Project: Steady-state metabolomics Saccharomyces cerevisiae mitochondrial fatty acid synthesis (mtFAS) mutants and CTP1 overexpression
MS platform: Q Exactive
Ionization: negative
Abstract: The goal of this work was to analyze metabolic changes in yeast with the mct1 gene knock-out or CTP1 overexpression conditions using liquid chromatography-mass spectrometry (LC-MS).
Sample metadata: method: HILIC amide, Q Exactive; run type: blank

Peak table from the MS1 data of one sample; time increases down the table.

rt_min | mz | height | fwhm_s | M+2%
4.25 | 226.085 | 2.4e6 | 4 | -
4.25 | 254.116 | 2.4e6 | 2 | -
4.25 | 267.100 | 2.4e6 | 2 | -
4.25 | 151.063 | 2.3e6 | 4 | -
4.25 | 102.010 | 2.5e6 | 5 | -
4.28 | 82.030 | 5.4e6 | 2 | -
4.28 | 252.100 | 7.7e6 | 2 | -
4.28 | 266.116 | 4.2e6 | 2 | -
4.28 | 94.005 | 4.0e6 | 1 | -
4.28 | 251.105 | 3.6e6 | 2 | -
4.28 | 215.069 | 3.2e6 | 4 | -
4.28 | 151.052 | 3.1e6 | 6 | -
4.28 | 179.058 | 3.1e6 | 2 | -
4.28 | 227.069 | 3.0e6 | 4 | -
4.28 | 250.085 | 2.9e6 | 2 | -
4.28 | 165.042 | 2.8e6 | 4 | -
4.28 | 218.068 | 2.8e6 | 5 | -
4.28 | 230.068 | 2.8e6 | 6 | -
4.28 | 215.105 | 2.7e6 | 2 | -
4.28 | 217.073 | 2.6e6 | 2 | -
4.28 | 239.069 | 2.6e6 | 2 | -
4.28 | 291.111 | 2.5e6 | 2 | -
4.28 | 176.094 | 2.5e6 | 2 | -
4.28 | 206.068 | 2.5e6 | 2 | -
4.28 | 204.053 | 2.4e6 | 1 | -
4.28 | 162.042 | 2.2e6 | 1 | -
4.28 | 164.058 | 2.2e6 | 3 | -
4.28 | 163.026 | 2.1e6 | 1 | -
4.30 | 106.037 | 2.9e6 | 2 | -
4.32 | 153.992 | 2.5e6 | 1 | -
4.34 | 147.032 | 8.4e6 | 7 | -
4.34 | 119.025 | 8.4e6 | 23 | -
4.34 | 82.030 | 7.1e6 | 3 | -
4.34 | 150.031 | 6.4e6 | 3 | -
4.34 | 135.032 | 6.3e6 | 3 | -
4.34 | 111.020 | 5.8e6 | 4 | -
4.34 | 123.020 | 5.6e6 | 4 | -
4.34 | 138.031 | 4.6e6 | 3 | -
4.34 | 93.021 | 4.4e6 | 1 | -
4.34 | 135.020 | 4.1e6 | 7 | -
4.34 | 162.031 | 4.0e6 | 4 | -
4.34 | 177.042 | 3.9e6 | 2 | -
4.34 | 151.026 | 3.7e6 | 1 | -
4.34 | 165.042 | 3.6e6 | 2 | -
4.34 | 176.047 | 3.6e6 | 3 | -
4.34 | 189.042 | 3.3e6 | 3 | -
4.34 | 174.042 | 3.3e6 | 3 | -
4.34 | 176.058 | 3.3e6 | 3 | -
4.34 | 163.026 | 3.3e6 | 1 | -
4.34 | 123.032 | 3.2e6 | 3 | -
4.34 | 136.015 | 3.1e6 | 2 | -
4.34 | 124.015 | 3.1e6 | 3 | -
4.34 | 178.062 | 3.0e6 | 3 | -
4.34 | 151.063 | 2.9e6 | 4 | -
4.34 | 96.009 | 2.9e6 | 6 | -
4.34 | 175.026 | 2.9e6 | 2 | -
4.34 | 173.058 | 2.7e6 | 2 | -
4.34 | 162.042 | 2.6e6 | 2 | -
4.34 | 180.042 | 2.6e6 | 1 | -
4.34 | 216.053 | 2.5e6 | 3 | -
4.34 | 133.016 | 2.5e6 | 2 | -
4.34 | 190.062 | 2.4e6 | 3 | -
4.34 | 204.053 | 2.4e6 | 2 | -
4.34 | 137.011 | 2.4e6 | 3 | -
4.34 | 137.047 | 2.4e6 | 3 | -
4.34 | 218.068 | 2.3e6 | 3 | -
4.34 | 140.047 | 2.3e6 | 3 | -
4.34 | 164.058 | 2.2e6 | 2 | -
4.34 | 188.047 | 2.2e6 | 1 | -
4.34 | 98.025 | 2.1e6 | 3 | -
4.34 | 139.015 | 2.1e6 | 1 | -
4.34 | 82.041 | 8.9e6 | 3 | -
4.34 | 148.063 | 6.1e6 | 4 | -
4.34 | 108.021 | 5.2e6 | 18 | -
4.34 | 99.020 | 4.4e6 | 22 | -
4.34 | 94.005 | 4.2e6 | 2 | -
4.34 | 81.046 | 4.1e6 | 3 | -
4.34 | 152.047 | 3.2e6 | 6 | -
4.34 | 119.037 | 3.1e6 | 3 | -
4.34 | 97.005 | 3.0e6 | 18 | -
4.34 | 158.056 | 2.5e6 | 4 | -
4.35 | 188.094 | 6.8e6 | 3 | -
4.35 | 182.047 | 6.7e6 | 3 | -
4.35 | 239.105 | 6.4e6 | 3 | -
4.35 | 227.105 | 5.8e6 | 3 | -
4.35 | 238.085 | 5.2e6 | 3 | -
4.35 | 266.116 | 4.8e6 | 3 | -
4.35 | 251.105 | 4.5e6 | 1 | -
4.35 | 229.084 | 4.4e6 | 3 | -
4.35 | 243.100 | 4.2e6 | 4 | -
4.35 | 278.116 | 4.1e6 | 2 | -
4.35 | 146.056 | 4.0e6 | 4 | -
4.35 | 279.111 | 3.7e6 | 2 | -
4.35 | 305.127 | 3.5e6 | 1 | -
4.35 | 240.100 | 3.3e6 | 3 | -
4.35 | 226.085 | 3.0e6 | 3 | -
4.35 | 250.085 | 3.0e6 | 2 | -
4.35 | 269.116 | 2.8e6 | 3 | -
4.35 | 282.111 | 2.7e6 | 3 | -
4.35 | 293.127 | 2.7e6 | 3 | -
